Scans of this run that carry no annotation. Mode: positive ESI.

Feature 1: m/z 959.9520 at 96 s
528.713 ... 5 / 555.115 ... 11 / 611.285 ... 26 / 638.931 ... 32 / 660.992 ... 38
661.990 ... 24 / 668.633 ... 16 / 711.223 ... 21 / 737.215 ... 26 / 769.409 ... 42
769.917 ... 15 / 772.106 ... 22 / 810.657 ... 13 / 844.811 ... 25 / 919.344 ... 21
956.579 ... 16 / 957.989 ... 43 / 958.260 ... 16 / 959.966 ... 100

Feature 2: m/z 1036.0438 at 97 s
302.004 ... 55 / 315.106 ... 45 / 359.814 ... 5 / 463.658 ... 6 / 516.325 ... 10
571.468 ... 39 / 622.005 ... 28 / 653.074 ... 24 / 715.337 ... 33 / 745.886 ... 35
749.113 ... 11 / 749.364 ... 23 / 768.664 ... 36 / 785.820 ... 23 / 839.883 ... 27
864.980 ... 12 / 899.114 ... 24 / 943.987 ... 100 / 944.998 ... 18 / 945.984 ... 19
946.124 ... 21 / 946.541 ... 15 / 951.053 ... 14 / 989.876 ... 41

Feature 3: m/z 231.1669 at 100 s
97.989 ... 33 / 119.085 ... 38 / 144.841 ... 26 / 179.046 ... 42 / 183.112 ... 75
212.108 ... 48 / 229.000 ... 17 / 229.114 ... 26 / 229.154 ... 100 / 229.206 ... 48

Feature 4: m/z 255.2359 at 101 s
91.033 ... 91 / 110.970 ... 51 / 127.110 ... 75 / 135.118 ... 100 / 137.136 ... 70
138.960 ... 77 / 159.132 ... 67 / 167.144 ... 63 / 170.005 ... 61 / 185.151 ... 88
191.003 ... 86 / 201.188 ... 39 / 203.250 ... 9 / 203.999 ... 65 / 216.212 ... 47
219.214 ... 79 / 229.214 ... 81 / 235.127 ... 74 / 236.206 ... 74 / 236.824 ... 82
239.142 ... 65

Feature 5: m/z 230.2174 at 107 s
127.924 ... 87 / 128.953 ... 57 / 130.065 ... 88 / 144.955 ... 76 / 170.980 ... 30
175.857 ... 54 / 183.111 ... 100 / 210.188 ... 52 / 219.128 ... 73 / 228.082 ... 63

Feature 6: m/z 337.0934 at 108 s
163.149 ... 36 / 191.914 ... 32 / 221.213 ... 22 / 224.090 ... 24 / 261.899 ... 45
265.146 ... 22 / 281.177 ... 38 / 281.204 ... 10 / 295.119 ... 40 / 296.183 ... 29
311.998 ... 13 / 312.068 ... 32 / 313.208 ... 45 / 329.180 ... 48 / 333.760 ... 20
334.316 ... 17 / 335.179 ... 42 / 337.093 ... 100

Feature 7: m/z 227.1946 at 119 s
111.117 ... 30 / 115.051 ... 26 / 116.072 ... 22 / 118.092 ... 31 / 128.955 ... 30
183.114 ... 100 / 189.123 ... 29 / 211.870 ... 8

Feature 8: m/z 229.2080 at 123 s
96.086 ... 36 / 114.087 ... 29 / 116.071 ... 55 / 117.093 ... 37 / 118.088 ... 32
121.098 ... 36 / 123.957 ... 35 / 141.955 ... 42 / 145.100 ... 34 / 153.122 ... 42
167.837 ... 9 / 169.005 ... 26 / 169.095 ... 56 / 177.985 ... 33 / 178.121 ... 41
183.109 ... 100 / 184.107 ... 28 / 186.986 ... 27 / 187.005 ... 32 / 191.179 ... 40
199.060 ... 47 / 209.156 ... 26 / 209.182 ... 39 / 209.919 ... 10 / 215.218 ... 9
216.941 ... 27 / 227.091 ... 37

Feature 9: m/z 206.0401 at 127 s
118.066 ... 42 / 158.964 ... 30 / 159.100 ... 45 / 188.070 ... 100 / 191.176 ... 37

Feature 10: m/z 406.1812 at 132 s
84.020 ... 24 / 165.067 ... 50 / 200.822 ... 5 / 239.105 ... 19 / 271.100 ... 40
279.125 ... 55 / 295.208 ... 37 / 296.673 ... 21 / 298.139 ... 31 / 299.140 ... 37
301.133 ... 100 / 303.066 ... 33 / 307.033 ... 44 / 368.160 ... 44 / 379.674 ... 54
388.183 ... 43 / 391.228 ... 38 / 395.100 ... 47

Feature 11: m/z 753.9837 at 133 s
110.069 ... 29 / 158.100 ... 81 / 221.109 ... 69 / 249.089 ... 55 / 301.112 ... 58
303.188 ... 69 / 386.163 ... 58 / 400.403 ... 21 / 409.188 ... 47 / 490.683 ... 100
562.223 ... 52 / 582.055 ... 52 / 589.666 ... 61 / 592.201 ... 60 / 639.177 ... 48
662.640 ... 71 / 664.393 ... 40 / 671.842 ... 16 / 689.941 ... 53 / 695.220 ... 34
695.430 ... 45 / 714.070 ... 44 / 751.304 ... 52 / 751.724 ... 85 / 752.363 ... 63
753.985 ... 74

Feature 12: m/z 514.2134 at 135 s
99.989 ... 79 / 148.061 ... 69 / 162.091 ... 59 / 182.087 ... 60 / 189.983 ... 76
211.109 ... 69 / 231.089 ... 60 / 264.117 ... 69 / 299.143 ... 67 / 303.181 ... 76
304.138 ... 72 / 308.132 ... 48 / 314.026 ... 40 / 337.102 ... 52 / 391.665 ... 66
399.201 ... 79 / 400.658 ... 84 / 423.159 ... 74 / 430.858 ... 52 / 436.158 ... 76
458.968 ... 66 / 459.126 ... 86 / 465.047 ... 59 / 466.976 ... 53 / 482.701 ... 93
497.226 ... 79 / 505.206 ... 29 / 506.692 ... 64 / 511.731 ... 76 / 511.934 ... 95
514.218 ... 100

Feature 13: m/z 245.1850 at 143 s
132.045 ... 34 / 132.101 ... 57 / 141.072 ... 42 / 144.090 ... 30 / 160.065 ... 41
160.138 ... 44 / 170.036 ... 31 / 170.062 ... 45 / 182.119 ... 36 / 187.038 ... 60
187.097 ... 41 / 189.049 ... 46 / 192.165 ... 34 / 195.190 ... 36 / 197.130 ... 64
198.134 ... 82 / 199.186 ... 42 / 200.185 ... 42 / 201.101 ... 35 / 203.039 ... 41
204.989 ... 60 / 209.188 ... 50 / 210.078 ... 54 / 218.059 ... 32 / 225.110 ... 29
228.115 ... 30 / 229.221 ... 86 / 236.120 ... 36 / 243.129 ... 40 / 243.185 ... 42
243.241 ... 49 / 245.189 ... 100

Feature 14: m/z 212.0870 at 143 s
99.042 ... 23 / 115.069 ... 27 / 136.075 ... 26 / 144.069 ... 27 / 149.061 ... 32
178.092 ... 25 / 195.053 ... 27 / 195.117 ... 29 / 210.113 ... 32 / 212.086 ... 100

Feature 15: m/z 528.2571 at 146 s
217.059 ... 28 / 235.167 ... 100 / 286.964 ... 96 / 297.157 ... 32 / 400.089 ... 83
409.156 ... 57 / 425.853 ... 36 / 449.121 ... 57 / 451.148 ... 83 / 472.948 ... 45
484.891 ... 89 / 485.075 ... 79 / 497.888 ... 43 / 499.434 ... 55 / 500.712 ... 19
504.674 ... 62 / 504.835 ... 40 / 504.884 ... 38 / 505.045 ... 17 / 505.099 ... 26
505.202 ... 19 / 505.296 ... 32 / 505.725 ... 21 / 505.855 ... 38 / 507.746 ... 51
522.480 ... 94 / 523.204 ... 30 / 523.655 ... 43 / 525.214 ... 64 / 528.256 ... 64

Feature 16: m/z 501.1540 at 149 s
96.883 ... 7 / 135.829 ... 10 / 169.103 ... 11 / 241.054 ... 9 / 243.899 ... 1
244.089 ... 9 / 267.202 ... 1 / 271.094 ... 7 / 281.307 ... 9 / 294.880 ... 12
321.151 ... 10 / 342.131 ... 13 / 349.087 ... 10 / 369.108 ... 9 / 397.183 ... 10
421.216 ... 11 / 475.145 ... 5 / 494.306 ... 6 / 498.260 ... 14 / 499.247 ... 6
501.149 ... 100

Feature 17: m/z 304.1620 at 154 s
80.003 ... 13 / 121.050 ... 38 / 125.112 ... 13 / 126.091 ... 11 / 126.958 ... 12
127.044 ... 16 / 129.047 ... 12 / 129.068 ... 13 / 130.062 ... 10 / 132.081 ... 17
139.035 ... 28 / 140.041 ... 11 / 141.058 ... 14 / 144.080 ... 11 / 146.061 ... 13
158.145 ... 12 / 159.093 ... 13 / 159.992 ... 11 / 167.083 ... 13 / 169.045 ... 22
185.137 ... 11 / 190.123 ... 12 / 200.061 ... 10 / 205.099 ... 17 / 206.016 ... 15
220.069 ... 72 / 220.121 ... 12 / 227.109 ... 13 / 238.079 ... 100 / 243.924 ... 13
246.042 ... 11 / 246.886 ... 11 / 259.136 ... 11 / 287.140 ... 14 / 288.966 ... 11
302.211 ... 11

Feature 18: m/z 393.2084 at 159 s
110.975 ... 18 / 120.079 ... 25 / 147.140 ... 39 / 149.025 ... 31 / 159.065 ... 37
160.875 ... 23 / 176.116 ... 24 / 189.112 ... 24 / 216.092 ... 32 / 228.139 ... 18
234.124 ... 12 / 249.114 ... 30 / 279.181 ... 26 / 281.107 ... 18 / 281.180 ... 31
285.173 ... 24 / 297.126 ... 26 / 304.114 ... 35 / 326.189 ... 29 / 328.152 ... 22
333.138 ... 27 / 340.175 ... 29 / 341.193 ... 55 / 364.184 ... 41 / 364.708 ... 23
375.147 ... 22 / 378.194 ... 21 / 381.697 ... 37 / 382.199 ... 30 / 382.709 ... 29
391.311 ... 37 / 393.207 ... 100

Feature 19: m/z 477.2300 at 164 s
177.126 ... 28 / 184.066 ... 24 / 219.136 ... 26 / 224.010 ... 21 / 240.137 ... 33
257.081 ... 24 / 257.135 ... 19 / 267.007 ... 28 / 336.229 ... 18 / 343.085 ... 21
344.092 ... 20 / 349.269 ... 12 / 350.736 ... 10 / 357.052 ... 21 / 358.211 ... 8
360.883 ... 22 / 367.977 ... 12 / 375.197 ... 28 / 391.189 ... 35 / 411.123 ... 25
418.162 ... 27 / 441.206 ... 10 / 441.854 ... 26 / 459.284 ... 19 / 462.189 ... 22
475.106 ... 12 / 475.266 ... 12 / 475.331 ... 20 / 477.228 ... 100

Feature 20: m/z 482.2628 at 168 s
120.083 ... 84 / 150.979 ... 67 / 157.090 ... 92 / 165.067 ... 57 / 181.218 ... 33
194.137 ... 100 / 196.945 ... 75 / 205.120 ... 86 / 210.081 ... 80 / 238.078 ... 80
248.082 ... 88 / 257.154 ... 94 / 261.149 ... 53 / 267.114 ... 92 / 273.083 ... 69
281.153 ... 63 / 283.149 ... 86 / 285.112 ... 96 / 288.161 ... 59 / 315.116 ... 57
316.128 ... 65 / 341.678 ... 10 / 377.099 ... 20 / 386.174 ... 75 / 389.027 ... 67
393.108 ... 65 / 407.105 ... 63 / 419.212 ... 88 / 435.210 ... 49 / 454.794 ... 73
461.743 ... 57 / 462.732 ... 88 / 465.197 ... 69 / 478.782 ... 65 / 479.266 ... 73
480.740 ... 75

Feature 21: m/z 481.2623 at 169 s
115.081 ... 37 / 137.056 ... 34 / 141.018 ... 28 / 165.095 ... 38 / 177.073 ... 34
204.126 ... 38 / 207.071 ... 31 / 207.103 ... 29 / 210.107 ... 32 / 220.216 ... 36
221.980 ... 30 / 234.130 ... 45 / 251.135 ... 34 / 268.155 ... 38 / 271.156 ... 30
277.088 ... 40 / 281.133 ... 38 / 283.146 ... 32 / 286.108 ... 30 / 312.127 ... 30
315.116 ... 33 / 327.124 ... 34 / 348.176 ... 31 / 361.984 ... 30 / 368.163 ... 34
380.132 ... 35 / 385.146 ... 48 / 416.901 ... 53 / 426.263 ... 51 / 439.001 ... 34
445.967 ... 34 / 469.137 ... 30 / 474.710 ... 45 / 478.721 ... 37 / 479.274 ... 32
481.258 ... 100

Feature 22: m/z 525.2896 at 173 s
146.935 ... 22 / 169.051 ... 22 / 182.052 ... 21 / 185.083 ... 15 / 192.074 ... 18
206.085 ... 22 / 211.005 ... 19 / 219.104 ... 16 / 261.140 ... 18 / 267.133 ... 22
273.113 ... 21 / 277.140 ... 19 / 281.127 ... 24 / 295.160 ... 18 / 300.163 ... 20
303.770 ... 23 / 313.138 ... 19 / 327.157 ... 13 / 333.127 ... 22 / 333.654 ... 21
352.161 ... 19 / 446.123 ... 32 / 449.218 ... 19 / 467.239 ... 15 / 469.534 ... 24
489.296 ... 14 / 491.491 ... 15 / 498.994 ... 21 / 510.220 ... 18 / 514.978 ... 25
522.507 ... 27 / 522.780 ... 26 / 523.245 ... 26 / 523.290 ... 14 / 523.513 ... 25
525.287 ... 100

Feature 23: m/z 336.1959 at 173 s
117.069 ... 58 / 143.112 ... 17 / 171.110 ... 58 / 185.094 ... 62 / 241.045 ... 89
266.145 ... 89 / 273.146 ... 100 / 275.199 ... 60 / 279.158 ... 66 / 283.723 ... 100
290.182 ... 51 / 292.860 ... 13 / 314.093 ... 87 / 317.871 ... 74 / 318.372 ... 26
320.182 ... 74 / 320.225 ... 85 / 331.687 ... 34 / 334.196 ... 17

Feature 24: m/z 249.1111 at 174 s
90.941 ... 26 / 104.953 ... 19 / 107.082 ... 8 / 109.108 ... 10 / 129.072 ... 24
147.077 ... 14 / 156.074 ... 14 / 160.052 ... 19 / 161.046 ... 21 / 165.049 ... 20
165.994 ... 14 / 166.805 ... 13 / 167.093 ... 18 / 176.970 ... 20 / 183.026 ... 23
185.124 ... 11 / 194.051 ... 24 / 205.035 ... 14 / 205.083 ... 19 / 206.045 ... 18
207.137 ... 29 / 207.203 ... 15 / 209.006 ... 18 / 211.995 ... 16 / 213.845 ... 15
227.019 ... 16 / 228.109 ... 20 / 228.281 ... 12 / 237.124 ... 22 / 237.281 ... 23
238.060 ... 24 / 238.112 ... 20 / 247.142 ... 20 / 249.115 ... 100

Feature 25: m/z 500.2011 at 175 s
102.056 ... 81 / 119.004 ... 84 / 130.065 ... 81 / 152.035 ... 68 / 164.913 ... 81
178.004 ... 52 / 180.076 ... 60 / 213.159 ... 52 / 216.139 ... 60 / 239.124 ... 82
261.095 ... 69 / 264.146 ... 64 / 269.909 ... 63 / 313.067 ... 56 / 337.091 ... 42
370.098 ... 81 / 371.167 ... 100 / 377.185 ... 52 / 379.275 ... 64 / 383.706 ... 76
385.834 ... 58 / 398.044 ... 97 / 404.095 ... 71 / 453.133 ... 60 / 457.145 ... 55
467.066 ... 45 / 469.090 ... 55 / 470.311 ... 66 / 492.581 ... 68 / 498.202 ... 55
500.208 ... 97

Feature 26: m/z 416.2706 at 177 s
129.099 ... 69 / 163.035 ... 52 / 187.084 ... 45 / 189.117 ... 49 / 199.180 ... 64
211.097 ... 67 / 213.158 ... 49 / 219.079 ... 49 / 227.169 ... 55 / 235.103 ... 46
246.176 ... 54 / 254.080 ... 61 / 260.036 ... 100 / 260.143 ... 69 / 265.120 ... 52
298.214 ... 42 / 307.123 ... 51 / 319.178 ... 73 / 326.250 ... 66 / 327.257 ... 49
339.129 ... 49 / 343.251 ... 78 / 391.705 ... 76 / 398.056 ... 54 / 402.013 ... 51
414.272 ... 48

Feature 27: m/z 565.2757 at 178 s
115.081 ... 41 / 120.081 ... 41 / 173.096 ... 59 / 183.114 ... 32 / 187.077 ... 40
196.019 ... 26 / 201.112 ... 39 / 219.101 ... 31 / 220.062 ... 42 / 223.081 ... 29
224.889 ... 45 / 250.133 ... 42 / 270.157 ... 32 / 279.161 ... 32 / 322.165 ... 34
356.154 ... 36 / 361.223 ... 48 / 382.024 ... 35 / 387.231 ... 36 / 424.137 ... 38
430.696 ... 35 / 449.226 ... 30 / 450.260 ... 26 / 460.239 ... 26 / 498.042 ... 39
506.302 ... 25 / 528.502 ... 38 / 534.080 ... 44 / 556.245 ... 48 / 559.993 ... 29
561.289 ... 30 / 561.807 ... 30 / 562.265 ... 44 / 562.737 ... 29 / 562.855 ... 45
565.275 ... 100

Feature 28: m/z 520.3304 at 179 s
151.041 ... 44 / 175.860 ... 28 / 185.994 ... 43 / 238.078 ... 44 / 268.162 ... 31
283.150 ... 31 / 301.091 ... 49 / 311.165 ... 38 / 329.096 ... 44 / 341.237 ... 48
363.159 ... 32 / 381.184 ... 42 / 393.187 ... 32 / 408.069 ... 38 / 409.208 ... 32
416.239 ... 20 / 418.243 ... 19 / 433.240 ... 65 / 475.965 ... 24 / 479.035 ... 37
489.212 ... 23 / 498.505 ... 37 / 503.321 ... 33 / 507.494 ... 56 / 514.016 ... 53
516.270 ... 54 / 517.171 ... 30 / 518.235 ... 20 / 518.303 ... 40 / 520.331 ... 100

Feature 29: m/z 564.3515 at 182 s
187.073 ... 28 / 191.071 ... 25 / 192.110 ... 31 / 217.079 ... 25 / 227.055 ... 27
262.096 ... 35 / 267.153 ... 35 / 272.022 ... 23 / 273.024 ... 26 / 279.185 ... 27
289.105 ... 27 / 304.106 ... 33 / 309.163 ... 33 / 344.251 ... 32 / 351.194 ... 32
353.204 ... 30 / 373.145 ... 24 / 448.982 ... 23 / 456.537 ... 40 / 465.137 ... 33
476.256 ... 45 / 483.681 ... 43 / 495.116 ... 41 / 524.101 ... 31 / 545.590 ... 23
547.274 ... 27 / 547.325 ... 66 / 548.257 ... 23 / 548.325 ... 34 / 559.578 ... 48
559.748 ... 49 / 561.675 ... 51 / 562.407 ... 42 / 562.487 ... 43 / 562.832 ... 40
564.352 ... 100

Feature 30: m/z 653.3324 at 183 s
201.126 ... 14 / 213.095 ... 18 / 219.222 ... 26 / 228.139 ... 33 / 265.140 ... 25
266.161 ... 22 / 277.147 ... 29 / 279.085 ... 17 / 279.118 ... 20 / 280.080 ... 21
283.149 ... 20 / 290.833 ... 22 / 292.155 ... 26 / 304.023 ... 19 / 341.218 ... 19
344.265 ... 25 / 370.190 ... 23 / 396.894 ... 30 / 409.160 ... 17 / 411.914 ... 36
413.127 ... 25 / 433.141 ... 28 / 440.654 ... 21 / 441.849 ... 25 / 471.209 ... 20
511.150 ... 22 / 523.649 ... 25 / 573.353 ... 14 / 577.449 ... 18 / 586.683 ... 32
605.042 ... 16 / 613.348 ... 18 / 635.383 ... 26 / 649.929 ... 47 / 650.985 ... 31
653.335 ... 100

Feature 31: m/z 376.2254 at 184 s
120.077 ... 36 / 149.061 ... 23 / 157.003 ... 34 / 157.085 ... 41 / 169.935 ... 12
170.132 ... 52 / 172.116 ... 32 / 176.102 ... 34 / 181.046 ... 84 / 210.012 ... 45
213.156 ... 100 / 217.138 ... 88 / 218.089 ... 39 / 219.148 ... 39 / 224.062 ... 5
224.090 ... 6 / 233.154 ... 21 / 242.090 ... 29 / 245.137 ... 50 / 247.144 ... 45
264.136 ... 51 / 269.111 ... 41 / 280.157 ... 33 / 313.095 ... 36 / 315.823 ... 44
323.918 ... 13 / 331.226 ... 33 / 340.193 ... 41 / 350.840 ... 62 / 351.224 ... 23
356.165 ... 37 / 376.222 ... 61

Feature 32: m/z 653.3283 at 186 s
133.083 ... 13 / 159.097 ... 16 / 164.918 ... 9 / 168.997 ... 14 / 181.049 ... 11
215.145 ... 13 / 250.124 ... 10 / 259.082 ... 9 / 309.156 ... 8 / 339.184 ... 11
374.018 ... 13 / 391.110 ... 11 / 403.247 ... 10 / 427.184 ... 12 / 446.190 ... 9
460.128 ... 12 / 460.440 ... 14 / 478.247 ... 11 / 544.089 ... 12 / 559.155 ... 10
586.345 ... 10 / 592.802 ... 19 / 599.961 ... 12 / 609.977 ... 15 / 628.659 ... 19
629.258 ... 10 / 644.132 ... 11 / 644.794 ... 16 / 645.977 ... 12 / 647.501 ... 19
649.873 ... 11 / 650.213 ... 9 / 650.635 ... 11 / 650.919 ... 11 / 650.995 ... 17
653.334 ... 100

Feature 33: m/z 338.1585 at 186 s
140.869 ... 7 / 141.098 ... 24 / 173.039 ... 24 / 216.264 ... 3 / 224.099 ... 21
234.188 ... 15 / 245.091 ... 20 / 268.178 ... 23 / 273.044 ... 20 / 282.059 ... 20
291.125 ... 31 / 293.170 ... 12 / 299.074 ... 23 / 301.074 ... 25 / 307.978 ... 12
308.132 ... 21 / 311.126 ... 29 / 319.221 ... 3 / 320.014 ... 10 / 321.169 ... 27
328.678 ... 28 / 336.178 ... 13 / 336.222 ... 18 / 338.161 ... 100

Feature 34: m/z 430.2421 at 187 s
99.046 ... 27 / 115.037 ... 25 / 123.123 ... 30 / 143.112 ... 10 / 159.066 ... 46
182.127 ... 16 / 200.140 ... 23 / 205.097 ... 22 / 216.117 ... 18 / 217.123 ... 14
249.894 ... 24 / 262.131 ... 19 / 273.837 ... 8 / 281.090 ... 17 / 290.077 ... 16
301.914 ... 17 / 302.111 ... 19 / 315.113 ... 16 / 322.905 ... 12 / 325.115 ... 15
326.092 ... 9 / 328.039 ... 16 / 359.090 ... 14 / 364.210 ... 14 / 370.171 ... 19
373.256 ... 23 / 377.270 ... 23 / 381.184 ... 11 / 395.179 ... 15 / 418.183 ... 17
421.208 ... 9 / 430.244 ... 100

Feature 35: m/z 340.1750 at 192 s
121.043 ... 15 / 147.044 ... 22 / 166.089 ... 34 / 169.018 ... 13 / 169.088 ... 8
170.114 ... 31 / 210.073 ... 15 / 218.016 ... 22 / 225.090 ... 15 / 227.089 ... 23
229.160 ... 15 / 230.200 ... 16 / 237.020 ... 15 / 241.067 ... 18 / 243.154 ... 20
254.027 ... 10 / 261.101 ... 17 / 285.136 ... 22 / 304.163 ... 15 / 323.181 ... 22
338.104 ... 13 / 338.170 ... 18 / 340.178 ... 100

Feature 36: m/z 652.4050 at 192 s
236.172 ... 62 / 236.270 ... 98 / 265.140 ... 70 / 275.083 ... 75 / 289.271 ... 67
291.931 ... 74 / 298.112 ... 54 / 339.163 ... 49 / 343.096 ... 84 / 367.061 ... 51
369.169 ... 72 / 408.947 ... 77 / 458.913 ... 51 / 491.169 ... 75 / 507.006 ... 67
514.012 ... 52 / 525.100 ... 54 / 537.259 ... 72 / 537.329 ... 93 / 557.721 ... 57
570.203 ... 75 / 571.364 ... 59 / 590.774 ... 74 / 607.532 ... 69 / 615.293 ... 49
626.326 ... 67 / 635.380 ... 51 / 635.956 ... 69 / 642.816 ... 56 / 646.287 ... 52
646.727 ... 82 / 648.485 ... 93 / 649.047 ... 100

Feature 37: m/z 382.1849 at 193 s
120.077 ... 15 / 162.101 ... 19 / 215.113 ... 29 / 227.068 ... 21 / 248.134 ... 25
253.085 ... 29 / 287.149 ... 24 / 305.090 ... 20 / 320.898 ... 27 / 322.122 ... 17
322.229 ... 19 / 323.252 ... 19 / 323.825 ... 31 / 343.210 ... 20 / 347.193 ... 29
347.237 ... 25 / 363.315 ... 16 / 364.306 ... 20 / 371.210 ... 26 / 371.678 ... 22
373.210 ... 22 / 379.202 ... 14 / 380.259 ... 34 / 380.668 ... 20 / 382.187 ... 100

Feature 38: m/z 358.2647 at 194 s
143.051 ... 44 / 145.016 ... 31 / 159.065 ... 29 / 163.081 ... 44 / 166.089 ... 34
188.106 ... 44 / 192.022 ... 31 / 194.176 ... 34 / 199.174 ... 100 / 219.125 ... 35
227.178 ... 60 / 228.182 ... 37 / 232.119 ... 40 / 243.166 ... 35 / 245.069 ... 28
250.156 ... 35 / 251.157 ... 34 / 254.141 ... 31 / 261.184 ... 38 / 288.057 ... 33
297.006 ... 56 / 299.202 ... 44 / 305.667 ... 40 / 310.088 ... 37 / 313.180 ... 31
314.100 ... 39 / 315.216 ... 36 / 321.216 ... 37 / 326.693 ... 47 / 327.189 ... 40
329.198 ... 31 / 335.085 ... 28 / 349.723 ... 31 / 351.198 ... 40 / 356.173 ... 31
356.203 ... 37

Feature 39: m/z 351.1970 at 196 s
95.091 ... 76 / 137.096 ... 39 / 149.095 ... 62 / 214.151 ... 39 / 215.837 ... 64
217.012 ... 68 / 217.079 ... 73 / 219.139 ... 55 / 238.244 ... 8 / 241.079 ... 58
242.100 ... 47 / 252.996 ... 53 / 310.091 ... 100 / 310.211 ... 12 / 332.201 ... 74
333.185 ... 52 / 334.203 ... 58 / 336.182 ... 53 / 340.186 ... 82 / 340.219 ... 80
346.785 ... 23 / 347.671 ... 20 / 349.101 ... 55 / 349.107 ... 45 / 349.170 ... 53
349.228 ... 64 / 349.272 ... 45

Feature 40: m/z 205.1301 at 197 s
91.882 ... 17 / 131.081 ... 10 / 131.981 ... 20 / 135.053 ... 13 / 143.959 ... 16
143.999 ... 16 / 145.062 ... 13 / 145.931 ... 16 / 153.028 ... 14 / 164.010 ... 12
165.090 ... 19 / 171.003 ... 15 / 171.107 ... 18 / 172.069 ... 13 / 178.121 ... 27
179.118 ... 9 / 180.204 ... 10 / 193.082 ... 21 / 196.139 ... 13 / 203.064 ... 11
205.132 ... 100

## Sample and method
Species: Homo sapiens
Acquired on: maXis
Preparation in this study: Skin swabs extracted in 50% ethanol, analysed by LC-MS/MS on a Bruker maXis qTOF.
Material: facial skin swab
Time: day 1
Project: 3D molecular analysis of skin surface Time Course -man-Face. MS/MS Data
